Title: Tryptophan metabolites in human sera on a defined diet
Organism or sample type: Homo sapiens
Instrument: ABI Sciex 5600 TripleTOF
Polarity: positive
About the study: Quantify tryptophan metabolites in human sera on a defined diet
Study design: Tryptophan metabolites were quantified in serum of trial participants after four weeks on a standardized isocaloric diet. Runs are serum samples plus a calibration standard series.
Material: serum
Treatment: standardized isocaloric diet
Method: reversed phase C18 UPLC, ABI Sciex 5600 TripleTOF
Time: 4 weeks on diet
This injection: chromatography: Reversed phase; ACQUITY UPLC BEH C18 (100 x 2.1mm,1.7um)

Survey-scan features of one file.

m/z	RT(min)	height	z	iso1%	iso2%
197.148	3.26	2.9e2	-	-	-
125.981	3.26	4.4e1	-	-	-
213.146	3.30	2.2e2	-	-	-
196.934	3.30	6.4e1	-	-	-
97.073	3.30	6.3e1	-	-	-
85.948	3.30	5.1e1	-	-	-
208.119	3.30	4.7e1	-	-	-
135.130	3.30	4.5e1	-	-	-
157.099	3.34	6.2e2	-	-	-
125.118	3.34	3.3e2	-	-	-
139.088	3.34	3.2e2	-	-	-
275.919	3.34	1.8e2	-	-	-
220.205	3.34	1.7e2	-	-	-
179.127	3.34	1.1e2	-	-	-
202.972	3.34	1.1e2	-	-	-
224.092	3.34	9.9e1	-	-	-
230.971	3.34	9.5e1	-	-	-
184.116	3.34	8.4e1	-	-	-
281.082	3.34	8.0e1	-	-	-
221.110	3.34	7.2e1	-	-	-
132.016	3.34	6.8e1	-	-	-
162.014	3.34	6.6e1	-	-	-
185.002	3.34	5.8e1	-	-	-
163.091	3.34	5.4e1	-	-	-
126.102	3.38	5.6e2	-	-	-
279.125	3.38	2.2e2	-	-	-
270.921	3.38	1.6e2	-	-	-
64.002	3.38	1.6e2	-	-	-
212.996	3.38	1.4e2	-	-	-
351.347	3.38	1.3e2	-	-	-
101.068	3.38	1.3e2	-	-	-
197.936	3.38	1.1e2	-	-	-
383.340	3.38	8.4e1	-	-	-
238.971	3.38	8.0e1	-	-	-
111.090	3.38	7.2e1	-	-	-
171.165	3.38	6.8e1	-	-	-
271.296	3.38	6.3e1	-	-	-
270.307	3.38	5.7e1	-	-	-
182.981	3.38	4.8e1	-	-	-
56.015	3.38	3.7e1	-	-	-
210.946	3.41	5.5e2	-	-	-
158.133	3.41	4.7e2	-	-	-
98.992	3.41	2.3e2	-	-	-
170.099	3.41	2.1e2	-	-	-
143.048	3.41	1.9e2	-	-	-
234.117	3.41	1.9e2	-	-	-
136.934	3.41	1.8e2	-	-	-
154.101	3.41	1.8e2	-	-	-
142.951	3.41	1.3e2	-	-	-
218.129	3.41	1.3e2	-	-	-
158.018	3.41	1.2e2	-	-	-
86.067	3.41	1.0e2	-	-	-
211.128	3.41	9.4e1	-	-	-
98.068	3.41	8.1e1	-	-	-
168.118	3.41	6.7e1	-	-	-
240.208	3.41	6.7e1	-	-	-
225.985	3.41	5.2e1	-	-	-
166.065	3.41	5.0e1	-	-	-
61.043	3.45	4.0e2	-	-	-
83.055	3.45	9.9e1	-	-	-
172.011	3.45	7.9e1	-	-	-
126.975	3.49	7.4e2	-	-	-
183.095	3.49	5.4e2	-	-	-
145.968	3.49	4.6e2	-	-	-
107.959	3.49	4.0e2	-	-	-
130.099	3.49	3.3e2	-	-	-
131.980	3.49	2.9e2	-	-	-
113.115	3.49	2.9e2	-	-	-
309.874	3.49	2.6e2	-	-	-
465.501	3.49	2.3e2	-	-	-
235.194	3.49	2.2e2	-	-	-
371.362	3.49	2.1e2	-	-	-
193.941	3.49	2.0e2	-	-	-
140.083	3.49	1.7e2	-	-	-
129.983	3.49	1.7e2	-	-	-
102.022	3.49	1.6e2	-	-	-
202.127	3.49	1.5e2	-	-	-
111.053	3.49	1.5e2	-	-	-
91.512	3.49	1.4e2	-	-	-
147.127	3.49	1.4e2	-	-	-
94.072	3.49	1.2e2	-	-	-
104.079	3.49	1.1e2	-	-	-
100.940	3.49	7.3e1	-	-	-
136.074	3.53	4.4e2	-	-	-
194.102	3.53	2.6e2	-	-	-
165.072	3.53	2.2e2	-	-	-
156.082	3.53	1.6e2	-	-	-
367.345	3.53	1.2e2	-	-	-
191.127	3.53	1.1e2	-	-	-
70.070	3.53	8.9e1	-	-	-
274.122	3.53	8.8e1	-	-	-
138.990	3.53	7.3e1	-	-	-
185.005	3.57	7.6e1	-	-	-
183.121	3.57	7.4e1	-	-	-
100.120	3.57	4.4e1	-	-	-
157.982	3.61	3.4e2	-	-	-
149.106	3.61	3.1e2	-	-	-
171.013	3.61	2.7e2	-	-	-
225.282	3.61	2.6e2	-	-	-
128.982	3.61	2.4e2	-	-	-
